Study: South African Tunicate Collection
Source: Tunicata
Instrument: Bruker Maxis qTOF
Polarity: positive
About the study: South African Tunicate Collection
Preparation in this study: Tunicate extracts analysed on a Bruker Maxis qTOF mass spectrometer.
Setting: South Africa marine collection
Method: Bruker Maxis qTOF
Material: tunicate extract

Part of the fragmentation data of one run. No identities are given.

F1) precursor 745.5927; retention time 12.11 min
strong (>30%): 745.5928
medium (5-30%): 743.5690 742.5447 709.3671 433.2658 364.3133 184.0732
weak (<5%): 743.3098 742.6793 521.1562

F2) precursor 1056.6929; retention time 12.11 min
strong (>30%): 1056.6904
medium (5-30%): 1053.7034 998.6829 997.6852 996.6790 822.5337 477.3209 444.1957 370.1992 239.0998

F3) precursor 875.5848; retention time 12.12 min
strong (>30%): 875.5808 873.6227 872.6176 323.1116
medium (5-30%): 817.5757 816.5612 815.5599 324.1165 305.1004 259.0955

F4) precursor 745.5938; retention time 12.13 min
strong (>30%): 745.5909
medium (5-30%): 709.3778 541.8608 472.4153 280.1618
weak (<5%): 743.5532 663.4758 184.0711

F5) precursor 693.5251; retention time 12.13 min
strong (>30%): 693.5236
medium (5-30%): 691.5267 691.4579 690.5311 690.4951 411.2760

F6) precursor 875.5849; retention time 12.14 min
strong (>30%): 875.5847 873.6212 872.6174 323.1135
medium (5-30%): 816.5692 815.5586 703.4364 324.1171 305.1013 259.0980

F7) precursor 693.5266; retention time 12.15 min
strong (>30%): 693.5257
medium (5-30%): 691.4127 689.4973 464.9635 412.2724 411.2710 354.2523

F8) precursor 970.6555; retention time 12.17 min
strong (>30%): 970.6520
medium (5-30%): 967.7058 911.6512 910.6319 798.5234 418.1868 400.1660 382.1618 354.1750 194.0753

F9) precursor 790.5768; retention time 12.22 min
strong (>30%): 790.5791
medium (5-30%): 787.5861 787.0648 678.4462 677.4219 675.4729 548.3891 521.3163 465.2416 235.0943

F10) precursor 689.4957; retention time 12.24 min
strong (>30%): 689.4996 577.3678
medium (5-30%): 687.5165 687.4645 686.5059 686.4434 578.3732 465.2484 353.1227 253.1023

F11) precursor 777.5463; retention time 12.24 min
strong (>30%): 777.5445 775.5324
medium (5-30%): 665.4188 664.4022 549.3426 285.0992 267.0881 265.0706 249.0779 221.0819

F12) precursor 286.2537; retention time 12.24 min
strong (>30%): 286.2538
medium (5-30%): 284.2405 192.8724 136.0857
weak (<5%): 245.8842 243.8806 131.0834 105.0590

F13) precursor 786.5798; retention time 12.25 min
strong (>30%): 786.5798 784.5698 677.4188 565.2970 279.0884
medium (5-30%): 678.4477 675.4523 674.4525 397.2663 235.0972

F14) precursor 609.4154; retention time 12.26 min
strong (>30%): 609.4188
weak (<5%): 607.5807 607.3297 606.4098 525.2744 441.2258 370.2238 284.2348 239.0995

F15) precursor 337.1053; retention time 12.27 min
strong (>30%): 337.1050
medium (5-30%): 335.2953 335.2617 335.1880 131.9993

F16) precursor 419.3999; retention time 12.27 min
strong (>30%): 419.4002 388.3762 387.3751 249.2337
medium (5-30%): 248.2178 247.2262 244.2115 237.2289 234.2109 135.0921

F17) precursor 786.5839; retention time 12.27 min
strong (>30%): 786.5886 677.4235 279.0893
medium (5-30%): 784.5744 678.4257 674.4578 617.4039 548.3868 505.2815 235.0963

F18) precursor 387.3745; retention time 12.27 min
strong (>30%): 387.3747
medium (5-30%): 385.3050 289.2611 250.2408 249.2337 247.2158 221.2068 206.1782 202.1635 134.0845

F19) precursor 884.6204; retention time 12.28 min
strong (>30%): 884.6270
medium (5-30%): 882.5656 881.6482 881.5975 825.6035 824.5994 392.1723 374.1596 328.1543 302.1748

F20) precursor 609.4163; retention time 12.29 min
strong (>30%): 609.4174
weak (<5%): 607.3315 442.2312 441.2282 433.1193 419.3648 370.2039 369.2116 285.2428 284.2443

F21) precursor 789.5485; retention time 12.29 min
strong (>30%): 789.5521
medium (5-30%): 787.5916 786.5872 729.5280 677.4268 674.4631 617.4026 279.0867
weak (<5%): 678.4388 280.0894

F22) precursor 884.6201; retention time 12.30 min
strong (>30%): 884.6284
medium (5-30%): 824.6096 715.4804 393.1838 392.1632 374.1628 328.1638 308.7122 302.1752 284.1582

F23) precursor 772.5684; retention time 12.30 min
strong (>30%): 772.5729 391.2824
medium (5-30%): 519.3673 392.2891 336.2241 335.2202 309.0967 297.1069 222.1604 166.1000

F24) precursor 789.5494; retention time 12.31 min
strong (>30%): 789.5515
medium (5-30%): 787.5922 786.5854 729.5310 677.4261 617.4056 297.0991 279.0890 235.0982
weak (<5%): 730.5339

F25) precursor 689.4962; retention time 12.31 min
strong (>30%): 689.4970
medium (5-30%): 686.4411 580.3847 579.3866 578.3718 577.3713 533.3801 466.2547 465.2445 353.1256

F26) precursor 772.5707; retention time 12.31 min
strong (>30%): 772.5704 391.2825 335.2191
medium (5-30%): 691.5099 575.4339 519.3596 393.2924 392.2894 336.2216 279.0830

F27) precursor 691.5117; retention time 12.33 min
strong (>30%): 691.5124
medium (5-30%): 689.4985 580.3944 579.3887 577.3737 467.2606
weak (<5%): 581.3906 578.3773 465.2484 354.1263

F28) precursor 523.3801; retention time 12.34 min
strong (>30%): 523.3785
medium (5-30%): 521.2607

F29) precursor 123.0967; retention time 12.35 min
strong (>30%): 123.0999 121.0906 107.0722 106.0652
medium (5-30%): 108.0764 105.9582 103.9624

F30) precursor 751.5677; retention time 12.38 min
strong (>30%): 751.5687
medium (5-30%): 749.5433 749.4111 711.3793 710.3943 709.3818 645.4387 515.3978 469.3137
weak (<5%): 155.8574

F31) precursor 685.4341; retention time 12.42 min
strong (>30%): 685.4383 577.3734 465.2454 224.0588
medium (5-30%): 682.5272 578.3697 561.8423 315.1426 197.0815 195.0632

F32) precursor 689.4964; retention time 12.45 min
strong (>30%): 689.4943 577.3710
medium (5-30%): 579.3838 578.3708 467.2561 466.2457 465.2462
weak (<5%): 580.3834 459.3081 447.2422

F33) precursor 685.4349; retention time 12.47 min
strong (>30%): 685.4360 577.3677 533.3826 465.2420
medium (5-30%): 630.9569 578.3751 521.2951 503.2981 466.2435 227.9772

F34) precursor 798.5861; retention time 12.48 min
strong (>30%): 798.5840
medium (5-30%): 796.5990 796.5325 795.6016 690.4939 687.4705 686.4584 574.3379 214.1606 184.0728

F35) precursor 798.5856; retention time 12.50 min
strong (>30%): 798.5867
medium (5-30%): 796.5916 795.5928 689.4719 687.4622 686.4601 575.3486 574.3362
weak (<5%): 531.2841 417.2314

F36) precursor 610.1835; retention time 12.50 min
strong (>30%): 610.1818 356.0723 355.0735 299.0633 285.0112
medium (5-30%): 300.0602 287.0028 281.0523 239.0955 221.0893

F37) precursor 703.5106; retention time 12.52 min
strong (>30%): 703.5148
medium (5-30%): 701.5743 592.3901 591.3884 479.2614
weak (<5%): 480.2870 480.2609 367.1400 262.1994 179.1052

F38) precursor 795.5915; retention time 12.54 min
strong (>30%): 795.5914 792.5742 791.5734 687.4734 686.4584
medium (5-30%): 793.5751 793.4950 761.5922 574.3366 348.1455

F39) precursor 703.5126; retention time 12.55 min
strong (>30%): 703.5139
medium (5-30%): 592.3909 591.3891 479.2630
weak (<5%): 701.5698 593.3986 480.2642 462.2563 461.2552 349.1289

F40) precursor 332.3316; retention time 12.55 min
strong (>30%): 332.3324
medium (5-30%): 240.2987 240.2695

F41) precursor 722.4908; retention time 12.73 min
strong (>30%): 685.4335 663.4490 495.2656
medium (5-30%): 664.4549 607.3928 552.3342 551.3278 496.2679 440.2056 439.2017

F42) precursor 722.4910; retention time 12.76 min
strong (>30%): 685.4365 663.4522 495.2655
medium (5-30%): 686.4374 664.4577 607.3893 552.3321 551.3278 496.2681 439.2025

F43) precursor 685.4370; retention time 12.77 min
strong (>30%): 685.4354
weak (<5%): 537.3919

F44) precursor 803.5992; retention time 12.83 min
strong (>30%): 803.5938
medium (5-30%): 801.5753 476.3417 184.0765

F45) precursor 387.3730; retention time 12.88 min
strong (>30%): 387.3741
medium (5-30%): 385.2961 274.2386 273.2323 149.1090
weak (<5%): 247.2176 221.2086 214.9330 164.1198 133.0795

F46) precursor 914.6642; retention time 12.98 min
strong (>30%): 914.6719 912.6510 858.6155 857.6137 746.4730 351.1081 333.0949 324.1203 307.1201 291.1635

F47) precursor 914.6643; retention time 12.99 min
strong (>30%): 914.6685 857.6135 351.1083
medium (5-30%): 745.4860 424.2440 323.1109 309.1129 305.1127 287.0917 120.0356

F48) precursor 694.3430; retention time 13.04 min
strong (>30%): 655.3179 654.3191 653.3183
medium (5-30%): 657.3295 656.3193 637.2796
weak (<5%): 691.4653 639.2889 606.4103 478.4576

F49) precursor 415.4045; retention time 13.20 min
strong (>30%): 415.4063
medium (5-30%): 275.2494 249.2349 234.2149 135.0912
weak (<5%): 290.2721 288.2583 276.2582 250.2369 121.0779

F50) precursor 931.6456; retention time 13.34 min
strong (>30%): 931.6431 928.6777 323.1113
medium (5-30%): 929.6796 927.6765 868.6745 819.5267 305.1022 305.0314 277.1131

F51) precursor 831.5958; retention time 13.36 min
strong (>30%): 831.6003
medium (5-30%): 721.4853 720.4787 719.4724 607.3448 267.0850
weak (<5%): 773.6005 661.4723 609.3475 391.3068

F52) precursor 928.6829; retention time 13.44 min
strong (>30%): 928.6829 926.6666 871.6276 324.1152 323.1129 305.1073 287.0905 259.0956
medium (5-30%): 872.6310 277.1095

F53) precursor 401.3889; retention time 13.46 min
strong (>30%): 401.3888
medium (5-30%): 399.2841 399.2328 385.2757 289.2619 275.2472 274.2420 260.2215 249.2276 134.0862

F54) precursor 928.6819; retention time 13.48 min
strong (>30%): 928.6829 926.6621 871.6203 323.1122 305.1029 277.1053
medium (5-30%): 872.6201 759.4948 290.1840 247.2656

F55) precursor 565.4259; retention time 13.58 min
strong (>30%): 565.4266
medium (5-30%): 563.3756 562.5187 562.3945 327.3329 310.3137 283.2819 282.2829

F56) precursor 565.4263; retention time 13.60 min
strong (>30%): 565.4257
medium (5-30%): 563.3364 282.2803
weak (<5%): 562.5161 556.3836 551.4613 495.8388 310.3091

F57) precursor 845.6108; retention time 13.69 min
strong (>30%): 845.6070
medium (5-30%): 842.6481 786.5894 785.5836 733.4805 673.4597 561.3354 297.0974 279.0863 235.0961

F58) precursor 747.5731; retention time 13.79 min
strong (>30%): 747.5701
medium (5-30%): 745.5486 743.5628 711.3732 710.3915 710.3577 709.3834 635.4460 634.4258 523.3235

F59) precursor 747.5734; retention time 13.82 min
strong (>30%): 747.5725
medium (5-30%): 745.5639 744.5790 711.3651 710.3864 709.3696 636.4476 635.4448 634.4269 523.3237

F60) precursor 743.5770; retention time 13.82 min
strong (>30%): 743.5831 636.4516 635.4443 524.3302 523.3193 521.3032 423.2764

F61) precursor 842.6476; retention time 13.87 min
strong (>30%): 785.5903 297.0986 279.0871
medium (5-30%): 840.6342 786.5922 733.4863 674.4657 673.4658 280.0932 261.0732

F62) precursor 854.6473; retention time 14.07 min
strong (>30%): 854.6501
medium (5-30%): 852.6859 745.5600 743.5226 742.5226 630.3898

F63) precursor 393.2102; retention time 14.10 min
strong (>30%): 393.2114
medium (5-30%): 391.2036 184.9035 149.0269 129.9882

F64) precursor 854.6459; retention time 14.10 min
strong (>30%): 854.6488
medium (5-30%): 743.5396 742.5240
weak (<5%): 852.2428 630.3979 547.8311 249.1219

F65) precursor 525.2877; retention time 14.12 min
strong (>30%): 525.2902
medium (5-30%): 523.6120 523.2773 485.8245
